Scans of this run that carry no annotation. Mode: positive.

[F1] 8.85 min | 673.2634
673.2633	100
184.0709	24
313.2759	11
412.0085	11
185.1375	10
372.9521	10
608.1019	10
671.7053	9
263.1825	9
506.3615	9
592.3120	9
291.2146	9
125.0009	8
201.1285	8
349.3123	8
129.1009	8
349.2678	8
671.4477	8

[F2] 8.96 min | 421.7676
163.0147	100
184.0729	84
124.9986	37
170.9930	32
189.0072	30
334.1696	29
169.0189	26
155.0057	23
217.0227	23
181.0281	22
176.9862	21
165.0203	21
332.1486	21
191.0541	20
211.0302	20
140.9931	20
201.0152	19
203.0161	18

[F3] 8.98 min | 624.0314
622.0287	100
540.0052	15
477.9873	6
558.0143	5
393.9709	4
455.9859	4
475.9931	3
415.9725	3
541.0052	2
624.0345	2
331.9526	2
287.9441	2
351.9590	2
413.9733	1
291.9377	1
373.9626	1
292.9240	1
290.9268	1

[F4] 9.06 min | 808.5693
146.9799	100
808.5684	80
625.5052	65
749.4949	56
184.0702	29
626.5075	26
603.5231	26
750.4974	24
604.5263	10
751.5033	6
627.5098	6
465.2292	5
263.2318	3
147.9819	3
605.5289	3
524.3018	3
164.9895	2
109.1002	2

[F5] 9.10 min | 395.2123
174.9871	100
173.0066	78
184.9833	62
170.9907	58
189.0006	48
176.9821	46
184.0699	45
158.9918	44
156.9755	42
167.0355	37
198.9954	37
171.9957	36
130.9983	35
331.1650	34
152.9927	34
181.0464	32
186.9749	31
185.0060	30

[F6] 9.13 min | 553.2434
553.2430	100
419.1734	11
506.3387	11
163.0115	8
264.2633	8
165.0115	7
343.1842	7
279.0688	6
478.3133	6
167.0065	5
133.0005	5
419.2289	5
290.1275	5
167.0348	5
526.3199	5
313.1931	5
124.9938	5
184.0742	5

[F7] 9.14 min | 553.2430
553.2432	100
506.3537	10
507.3475	10
184.0674	6
419.1769	6
157.0612	5
185.0226	5
550.3118	4
241.0482	4
237.2458	4
341.2382	4
235.1654	4
550.2805	4
218.0264	4
422.3030	4
198.0296	4
433.2012	4
227.0372	4

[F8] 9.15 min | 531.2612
119.0827	100
529.3950	53
133.0618	17
91.0530	13
135.0727	13
506.3375	13
175.1039	13
104.1091	12
184.0705	11
309.2502	11
337.1892	11
454.2568	11
132.9706	11
487.9948	11
328.0899	10
330.0695	10
175.0066	10
207.0474	10

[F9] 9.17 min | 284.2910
284.2913	100
228.8855	13
215.8833	12
192.8705	12
115.9669	12
116.1127	10
230.8585	10
97.1033	8
135.1008	8
172.8746	8
202.8663	8
131.1277	8
163.1432	8
158.1510	7
225.8822	7
193.8748	7
102.0920	7
149.1246	7

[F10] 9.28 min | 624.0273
622.0234	100
540.0017	13
558.0098	6
477.9837	6
475.9885	5
393.9674	4
624.0275	3
415.9676	3
331.9518	3
541.0038	2
413.9720	2
455.9821	2
351.9568	2
269.9355	2
621.2724	1
476.9923	1
291.9348	1
395.9617	1

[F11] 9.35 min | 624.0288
622.0257	100
540.0027	16
477.9860	5
558.0125	5
393.9682	4
624.0287	4
475.9927	3
455.9831	3
413.9717	3
331.9504	3
415.9679	3
351.9558	2
457.9792	2
541.0048	2
125.9919	2
621.3055	2
353.9532	1
289.9401	1

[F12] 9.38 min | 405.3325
184.0733	100
264.2672	94
124.9996	25
405.3377	19
265.2647	17
109.1005	12
125.1367	11
133.0746	11
126.0030	10
249.0944	10
151.0062	10
185.0810	10
196.9086	10
372.2505	10
98.9821	10
354.1966	9
195.0608	9
303.2604	9

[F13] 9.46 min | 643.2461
643.2482	100
184.0576	13
115.9563	10
156.9774	9
195.9044	7
213.9130	7
236.9289	7
195.9366	7
167.0193	7
585.2183	7
127.0654	7
423.2237	7
231.9223	6
470.1060	6
533.4146	6
345.1331	6
375.1513	6
438.2515	6

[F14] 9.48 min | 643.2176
643.2182	100
184.0530	7
376.1301	6
264.2358	6
375.1298	6
623.2489	5
115.9491	5
156.9722	5
622.2316	4
192.9014	4
274.0652	4
391.1197	3
636.1706	3
213.9029	3
182.1404	3
210.9040	3
503.1977	3
109.0901	3

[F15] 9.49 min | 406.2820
184.0530	100
264.2365	96
185.0542	31
360.2773	23
124.9845	14
174.9693	13
265.2410	12
406.2793	10
293.0876	10
262.2177	10
204.1871	9
96.0737	8
195.0274	8
287.0922	8
361.2723	8
320.1129	8
126.9611	8
227.0854	8

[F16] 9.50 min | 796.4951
184.0524	100
656.4940	15
655.4922	14
625.4437	9
124.9873	6
146.9645	6
749.4188	5
185.0560	5
358.2682	4
750.4174	4
657.5052	3
787.5090	3
733.3521	3
782.4717	3
164.9720	3
608.5087	3
627.4597	3
186.0544	3

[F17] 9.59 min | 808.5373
146.9737	100
184.0632	95
808.5362	73
625.4808	55
749.4652	44
750.4700	27
626.4833	24
603.5004	23
604.5038	11
627.4885	9
465.2112	7
751.4744	6
185.0647	4
124.9940	4
123.1089	4
502.3054	4
506.3282	3
147.9757	3

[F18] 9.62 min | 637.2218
581.1669	100
525.1102	46
393.0351	43
336.9792	39
582.1691	34
637.2211	34
526.1111	14
469.0564	12
147.0971	10
337.9843	7
583.1729	7
394.0385	6
239.0152	6
295.0697	4
470.0647	3
260.9548	3
283.0711	2
527.1214	2

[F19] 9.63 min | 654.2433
581.1673	100
637.2216	76
582.1699	31
525.1131	27
638.2249	25
393.0349	22
336.9812	17
394.0360	7
639.2277	7
147.0987	6
469.0564	5
526.1163	5
583.1719	5
184.0486	4
337.9849	4
581.2450	4
527.1210	3
584.1805	3

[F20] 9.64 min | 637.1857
581.1331	100
393.0114	39
336.9601	37
525.0806	37
582.1352	28
637.1838	27
526.0836	11
469.0289	8
147.0893	7
583.1362	6
394.0152	6
239.0014	5
337.9624	4
295.0524	3
189.1277	2
162.9841	2
527.0844	1
470.0313	1

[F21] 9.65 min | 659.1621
659.1602	100
639.1899	3
581.1282	2
391.0905	2
582.1297	2
583.1371	2
338.9688	1
526.0796	1
337.9630	1
336.9617	1
640.1874	1
525.0865	1
637.1822	1
184.0389	1
393.0083	1
392.0930	1
527.0788	1

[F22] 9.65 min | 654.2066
581.1313	100
637.1831	65
582.1352	27
638.1854	24
525.0793	22
393.0108	22
336.9584	11
583.1357	9
526.0844	7
469.0265	5
639.1892	5
147.0890	4
394.0126	3
337.9602	3
239.0010	3
295.0533	2
449.0576	2
527.0887	2

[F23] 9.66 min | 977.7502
659.1610	100
660.1635	42
637.1818	22
661.1647	11
581.1296	9
638.1850	9
582.1328	4
639.1889	3
677.1683	2
662.1669	2
700.1830	1
675.1343	1

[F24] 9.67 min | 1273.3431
637.1765	100
581.1246	35
638.1781	31
582.1270	10
639.1806	7
525.0731	3
583.1280	2
393.0057	1

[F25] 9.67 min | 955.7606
637.1750	100
581.1241	69
638.1780	35
582.1270	21
525.0717	11
639.1804	8
393.0057	6
583.1278	4
336.9544	4
526.0763	2
640.1825	1
469.0215	1

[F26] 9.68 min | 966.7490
637.1747	100
659.1518	88
581.1235	58
638.1780	33
660.1552	31
582.1249	19
525.0713	10
639.1798	8
661.1558	7
393.0049	4
583.1299	4
336.9544	3
526.0734	3
640.1843	2
677.1571	2
469.0189	1
337.9601	1
662.1561	1

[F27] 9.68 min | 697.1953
659.1520	100
581.1223	35
637.1754	23
660.1544	21
582.1261	10
638.1768	10
525.0716	7
393.0063	5
336.9550	4
526.0747	3
583.1268	3
639.1808	2
677.1562	2
147.0875	2
469.0178	2
184.0352	1
394.0107	1

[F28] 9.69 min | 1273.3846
637.1960	100
581.1435	42
638.1995	35
582.1453	14
639.2003	6
525.0900	4
583.1466	3
393.0198	3
526.0910	2

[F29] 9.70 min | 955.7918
637.1949	100
581.1432	64
638.1982	41
582.1442	23
525.0893	11
393.0185	9
639.2010	7
583.1479	6
526.0903	5
336.9671	5
640.2039	3
469.0372	2
581.2176	2
184.0457	2
584.1475	2
321.1833	1
659.1735	1
295.0584	1

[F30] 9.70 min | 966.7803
637.1934	100
659.1738	82
581.1415	63
638.1974	37
660.1745	37
582.1434	17
525.0907	15
639.1993	15
393.0169	9
661.1772	8
207.0888	5
526.0960	5
637.2836	4
583.1577	4
581.2122	4
328.1764	3
426.2566	3
677.2153	3

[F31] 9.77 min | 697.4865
659.2565	100
514.4295	58
660.2506	38
697.4808	30
146.9761	25
638.4163	24
639.4178	23
184.0654	22
515.4350	16
492.4572	12
313.2534	12
603.5120	11
581.2208	10
516.4376	10
637.2781	10
659.7436	10
107.0812	10
93.0664	9

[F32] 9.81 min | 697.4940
659.2590	100
657.2422	73
514.4359	63
638.4264	48
697.4884	29
660.2597	28
515.4341	26
313.2637	19
638.2742	18
109.0956	15
220.9637	15
163.1390	15
146.9751	14
507.3570	14
201.1283	14
138.0511	13
373.1740	13
127.0349	13

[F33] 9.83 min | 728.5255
337.2576	100
339.2726	35
338.2654	19
307.2852	17
392.2762	14
184.0642	10
587.5135	10
393.2768	9
306.2677	8
263.2223	8
588.5143	7
95.0835	6
589.5176	6
305.2691	6
155.0034	5
175.1438	5
245.2116	5
247.2359	5

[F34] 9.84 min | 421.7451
184.0641	100
124.9950	93
163.0075	62
190.9954	41
335.1560	38
170.9876	36
188.9980	36
174.9795	35
153.0134	30
130.9936	30
184.9807	28
198.9978	27
228.9262	27
225.0315	26
257.9902	26
128.9800	25
339.1498	25
195.0201	22

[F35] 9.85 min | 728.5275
337.2586	100
339.2747	33
338.2641	31
392.2753	22
109.0976	14
589.5309	13
263.2231	10
340.2784	10
306.2740	10
591.5226	8
307.2856	8
466.3077	8
587.5151	7
390.2590	7
312.3058	6
393.2757	6
184.0676	6
308.2967	6

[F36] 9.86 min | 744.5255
184.0663	100
603.5090	56
604.5096	39
605.5259	8
306.2664	7
109.0962	7
263.2201	6
185.0722	6
339.2716	5
107.0848	5
137.1275	5
265.2385	4
146.9816	4
279.2501	4
164.0730	4
742.5527	3
337.2631	3
121.1177	3

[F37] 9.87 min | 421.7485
184.0652	100
124.9939	56
334.1561	55
163.0098	46
174.9828	42
199.0146	40
170.9904	37
172.9835	35
225.0327	33
188.9977	32
166.0575	31
167.0270	30
182.9922	30
164.9832	29
190.9909	29
152.9920	28
187.0002	26
130.9949	26

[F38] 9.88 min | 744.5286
184.0675	100
603.5142	52
604.5167	28
605.5245	11
263.2281	8
341.2899	8
123.1104	7
185.0706	6
606.5344	5
337.2607	5
109.0974	5
741.5271	4
265.2404	4
267.2616	4
95.0821	4
339.2863	4
682.4666	4
306.2675	3

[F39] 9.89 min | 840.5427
184.0667	100
655.5394	31
656.5471	18
185.0700	15
577.4995	8
657.5539	7
146.9760	6
104.1061	5
658.5600	5
265.2421	5
204.0816	5
508.3708	5
341.2936	5
653.5250	5
697.4685	5
119.0796	5
840.5481	4
778.5814	4

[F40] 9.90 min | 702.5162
339.2764	100
184.0661	83
659.2601	64
313.2592	40
563.5228	32
660.2780	28
265.2406	24
364.2494	22
561.4886	19
313.2942	18
314.2620	18
340.2924	17
307.2859	17
135.1134	15
186.0470	15
207.2057	13
280.2604	13
291.1580	13

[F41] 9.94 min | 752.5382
184.0693	100
361.2616	46
362.2692	17
392.2776	15
185.0699	13
577.5027	12
203.1728	10
294.3065	8
186.0735	8
307.2919	8
171.1139	8
393.2805	7
613.5353	7
363.2786	6
269.2198	6
271.2354	6
107.0849	5
750.5979	5

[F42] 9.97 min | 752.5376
184.0682	100
361.2628	50
362.2638	25
185.0712	16
392.2798	13
613.5358	11
294.3065	9
393.2857	9
307.2907	8
611.5283	8
121.1013	8
749.5815	8
269.2189	7
363.2828	7
466.3094	7
203.1728	6
577.5066	6
133.0981	6

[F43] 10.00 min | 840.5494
184.0684	100
655.5464	45
656.5496	34
207.9946	11
146.9784	10
341.2980	10
657.5569	8
653.5289	7
145.0941	7
111.1125	7
163.1422	7
264.2577	7
837.6553	6
102.9662	6
402.2901	6
185.0715	6
93.0687	6
577.4962	6

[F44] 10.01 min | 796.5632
184.0690	100
655.5480	24
656.5534	17
185.0702	12
146.9771	9
749.4940	5
613.4578	5
786.5790	4
124.9976	4
95.0805	4
657.5530	4
782.5383	3
577.5087	3
659.5798	3
625.4957	3
737.4448	3
738.4619	3
502.3177	3

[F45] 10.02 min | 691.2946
691.2957	100
184.0704	15
506.3466	10
622.0781	9
313.2556	8
435.5122	8
479.0079	7
507.4386	7
337.1340	7
591.4637	7
468.7013	6
689.3124	6
399.9560	6
400.0037	6
264.2545	6
281.1240	6
413.2667	6
528.5043	6

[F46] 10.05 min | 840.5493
184.0678	100
655.5473	49
656.5532	18
185.0730	17
657.5657	12
653.5356	7
186.0755	6
146.9812	6
494.4778	6
654.6024	5
421.2649	5
654.5391	4
578.5005	4
127.1068	4
658.5063	4
836.5964	4
540.2125	4
149.0959	4

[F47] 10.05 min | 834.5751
184.0680	100
146.9788	78
651.5129	42
776.5691	26
652.5775	20
834.5793	19
775.4992	19
653.5343	18
631.5484	17
577.5023	14
778.5760	14
630.6093	13
777.5695	13
647.5806	13
649.5012	12
629.5473	12
773.5059	12
185.0709	11

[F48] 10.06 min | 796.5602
184.0685	100
655.5469	28
656.5506	14
603.5171	7
185.0733	7
146.9788	6
737.4463	6
369.3359	4
659.5675	4
143.0827	4
796.5531	4
613.4567	4
124.9985	3
506.3346	3
786.5723	3
750.4821	3
787.5859	3
120.9619	3

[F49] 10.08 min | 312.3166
312.3180	100
102.0900	13
116.1045	11
108.0662	10
172.9925	9
110.1007	9
172.1569	9
186.1902	8
202.0211	8
136.0664	8
105.0276	8
156.1330	8
268.3065	7
215.1358	7
124.0832	7
273.1064	7
142.9947	7
135.1105	7

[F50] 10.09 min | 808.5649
184.0697	100
146.9788	99
808.5636	64
625.5017	63
749.4924	56
626.5052	37
603.5197	31
750.4945	23
627.5088	10
604.5223	10
751.4976	9
124.9992	4
605.5278	4
465.2278	4
263.2320	4
185.0737	3
137.1280	3
524.2960	3

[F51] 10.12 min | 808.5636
146.9784	100
184.0688	74
808.5623	69
625.5008	55
749.4890	51
626.5037	26
603.5183	26
750.4915	24
604.5197	9
627.5059	7
751.4948	5
124.9989	4
185.0713	4
465.2262	4
605.5245	3
164.9878	3
135.1153	3
469.2583	3

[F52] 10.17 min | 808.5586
146.9779	100
808.5567	72
625.4973	61
749.4853	50
184.0676	34
603.5159	27
626.5014	25
750.4869	20
604.5186	12
627.5051	7
751.4912	6
465.2224	5
147.9814	3
164.9874	3
263.2290	3
469.2535	3
605.5220	2
524.2952	2

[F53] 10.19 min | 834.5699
184.0679	100
146.9767	77
651.5103	58
834.5722	49
775.4974	39
773.4778	24
652.5745	21
832.5594	21
652.5090	20
776.5665	18
776.5078	18
649.4943	16
629.5281	16
653.5161	15
650.4975	12
185.0699	11
777.5710	11
465.2249	9

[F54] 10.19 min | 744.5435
184.0683	100
603.5135	29
605.5289	19
146.9780	18
684.4769	17
604.5186	16
683.4775	15
742.5507	15
560.4851	12
537.5043	10
606.5377	8
744.5526	7
561.4864	6
137.1299	5
185.0703	4
123.1177	4
95.0836	3
685.4819	3

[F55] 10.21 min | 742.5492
184.0680	100
603.5175	55
146.9778	26
683.4806	24
604.5233	20
605.5339	19
681.4644	19
740.5364	17
684.4770	15
560.4837	14
538.5054	11
742.5540	10
537.5051	9
664.0238	7
239.2290	7
279.2610	7
341.2925	7
121.0985	6

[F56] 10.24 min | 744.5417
184.0690	100
603.5190	32
605.5333	25
604.5238	13
146.9778	8
606.5381	7
683.4820	7
308.2861	5
306.2705	5
97.0999	4
109.0991	4
124.9952	4
684.4818	4
538.5129	4
742.5518	4
265.2436	3
341.2968	3
685.4940	3

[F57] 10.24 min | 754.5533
184.0696	100
361.2648	35
363.2781	14
392.2821	13
146.9779	11
307.2911	10
362.2702	9
129.0546	9
203.1762	9
614.5436	8
124.9969	8
121.0993	6
364.2846	6
697.4547	5
339.2942	5
613.5323	5
389.2901	5
551.4902	5

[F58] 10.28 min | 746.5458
184.0684	100
605.5317	30
606.5313	18
603.5139	16
604.5178	10
185.0707	7
265.2474	4
607.5340	3
263.2241	2
306.2706	2
308.2807	2
109.0999	2
137.1262	2
267.2603	2
341.2898	2
577.5000	2
744.5566	2
111.1121	2

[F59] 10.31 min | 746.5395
184.0662	100
605.5257	24
603.5093	19
606.5284	13
604.5131	8
185.0696	7
607.5337	4
265.2396	3
267.2564	3
577.4961	3
339.2744	2
146.9743	2
186.0686	2
111.1125	2
135.1137	2
121.0958	2
341.2905	2
743.5416	2

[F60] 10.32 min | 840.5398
184.0660	100
655.5389	48
656.5422	32
657.5531	9
658.5590	7
836.5849	7
135.1099	6
659.5688	6
750.4387	6
402.2822	6
651.4974	6
146.9763	6
341.2896	5
267.2537	5
653.5263	5
145.0931	5
652.5017	5
147.1103	5

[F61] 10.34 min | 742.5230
184.0619	100
605.5104	73
603.4977	54
604.4996	19
683.4552	18
742.5195	15
538.4979	10
537.4871	9
267.2565	9
740.5063	8
685.4599	8
308.2799	8
146.9755	8
601.4733	7
185.0652	6
603.5695	6
684.4544	6
149.1196	5

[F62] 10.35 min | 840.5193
184.0617	100
655.5242	52
656.5292	20
657.5326	13
653.4984	13
654.5142	12
185.0628	10
119.0785	8
267.2508	8
389.2809	8
138.0477	7
779.5563	7
578.4879	6
341.2832	6
659.5534	6
778.5562	6
342.2822	5
146.9713	5

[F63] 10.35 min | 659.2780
659.2809	100
204.0731	7
184.0603	4
138.0478	3
639.3131	3
124.9955	2
435.7325	2
548.4102	2
354.1672	2
146.9695	2
308.1277	2
639.6329	2
657.4252	2
236.3007	2
350.2578	2
258.0135	2
333.1298	2
366.8893	2

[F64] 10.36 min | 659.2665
659.2660	100
184.0557	3
204.0704	3
353.1542	2
639.2968	2
265.2510	2
355.1637	2
456.1416	1
583.2248	1
638.2843	1
96.0474	1
633.2101	1
257.0667	1
530.4770	1
126.0440	1
209.0502	1
624.2639	1
435.0715	1

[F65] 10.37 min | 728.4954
337.2442	100
184.0565	88
339.2592	41
589.5056	40
392.2600	31
338.2489	30
307.2714	24
590.5156	19
659.2648	17
393.2713	12
149.1174	12
587.4881	11
146.9710	10
121.0910	10
135.1085	10
95.0771	10
294.2914	10
390.2442	9

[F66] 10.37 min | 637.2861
353.1546	100
637.2860	80
581.2274	69
165.0169	68
354.1588	52
184.0594	35
297.0999	35
241.0460	30
336.9942	24
469.1119	19
166.0185	18
582.2365	18
229.0829	18
239.0673	15
264.2466	15
525.1779	15
283.1036	12
298.1046	12

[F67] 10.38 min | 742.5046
184.0574	100
603.4820	58
605.4971	51
604.4816	17
683.4324	15
267.2442	11
146.9695	10
742.5050	9
109.0930	8
121.0903	7
740.4919	7
681.4307	7
175.1363	6
263.2097	5
341.2770	5
684.4392	5
310.2824	5
306.2560	5

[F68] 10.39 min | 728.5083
337.2508	100
338.2542	61
392.2625	44
184.0610	42
339.2664	42
589.5072	19
307.2762	16
340.2724	15
587.4986	15
121.0929	14
294.2977	13
590.5261	13
107.0768	12
95.0813	11
245.2022	11
135.1059	10
149.1200	9
588.4973	9

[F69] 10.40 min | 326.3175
326.3190	100
256.2474	34
285.2660	10
163.1403	9
135.9633	8
196.0927	7
258.2559	7
95.0813	7
210.8740	7
149.0143	7
257.2431	6
263.8749	6
240.1095	6
310.2929	6
135.1094	6
210.8942	6
141.9779	6
203.1385	6

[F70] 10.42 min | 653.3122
653.3110	100
597.2551	15
367.1898	9
184.0656	8
353.1722	7
311.1264	6
385.2035	5
281.1190	5
337.1793	5
637.3077	5
391.0911	5
447.1487	4
283.1312	4
354.1915	4
225.0556	4
255.0717	3
161.0330	3
368.1946	3

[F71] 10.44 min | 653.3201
653.3221	100
597.2659	23
353.1799	13
367.1951	12
637.3267	10
311.1333	10
161.0312	9
447.1567	9
184.0717	8
215.1376	7
227.0833	7
385.2041	7
165.0397	6
541.1948	6
281.1180	5
189.0325	5
217.1911	5
448.1655	5

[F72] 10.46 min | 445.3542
445.3545	100
228.9344	37
273.9754	30
337.1619	23
170.9904	22
199.0270	18
200.9976	18
140.9915	17
95.0843	17
168.9930	17
171.9916	16
257.0829	16
171.1030	16
321.0004	16
165.0279	16
184.0718	16
201.0512	15
229.9431	15

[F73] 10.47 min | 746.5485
184.0690	100
605.5338	53
606.5376	26
603.5178	11
185.0723	9
604.5215	6
265.2446	5
607.5412	4
308.2880	4
124.9966	3
267.2601	3
341.2957	3
339.2797	3
310.3041	3
149.1284	2
137.1298	2
109.0997	2
135.1130	2

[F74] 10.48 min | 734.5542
184.0685	100
554.4991	64
282.2713	43
572.5089	33
555.5029	32
300.2804	21
264.2608	18
573.5128	16
536.4875	13
283.2739	11
272.2524	9
265.2474	9
556.5094	9
734.5477	8
301.2831	8
318.2917	7
537.4926	7
574.5206	5

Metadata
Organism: Homo sapiens
MS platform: maXis
Material: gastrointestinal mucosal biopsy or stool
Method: organic extract, maXis
Study: Human dataset
Keywords: Human, Gastrointestinal tract
